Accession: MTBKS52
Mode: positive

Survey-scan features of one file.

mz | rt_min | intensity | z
556.604 | 16.94 | 1.7e1 | -
111.021 | 16.94 | 1.2e1 | -
622.638 | 16.95 | 4.6e1 | -
182.194 | 16.95 | 3.1e1 | -
583.601 | 16.95 | 2.2e1 | -
102.078 | 16.95 | 1.0e1 | -
639.556 | 16.95 | 1.9e1 | -
591.570 | 16.95 | 1.8e1 | -
599.538 | 16.95 | 1.8e1 | -
103.957 | 16.95 | 1.6e1 | -
687.657 | 16.95 | 1.2e1 | -
526.532 | 16.96 | 2.0e1 | -
211.179 | 16.97 | 4.3e1 | -
102.133 | 16.97 | 3.3e1 | -
244.200 | 16.97 | 1.2e1 | -
392.322 | 16.98 | 5.6e1 | -
698.668 | 16.98 | 5.2e1 | -
175.152 | 16.98 | 4.1e1 | -
641.579 | 16.98 | 2.0e1 | -
251.192 | 16.99 | 4.8e1 | -
254.258 | 16.99 | 4.5e1 | -
390.307 | 16.99 | 4.3e1 | -
209.158 | 16.99 | 3.5e1 | -
339.657 | 17.00 | 5.7e1 | -
282.285 | 17.00 | 3.7e1 | -
249.179 | 17.00 | 3.4e1 | -
651.555 | 17.00 | 1.9e1 | -
109.105 | 17.00 | 1.0e1 | -
565.561 | 17.01 | 2.7e1 | -
633.616 | 17.01 | 2.1e1 | -
339.795 | 17.01 | 3.7e1 | -
665.700 | 17.01 | 1.4e1 | -
111.020 | 17.02 | 9.1e0 | -
588.554 | 17.03 | 3.1e1 | -
595.613 | 17.03 | 3.0e1 | -
672.650 | 17.03 | 2.6e1 | -
704.701 | 17.03 | 1.6e1 | -
692.699 | 17.04 | 2.3e1 | -
620.622 | 17.05 | 5.8e1 | -
662.662 | 17.05 | 3.9e1 | -
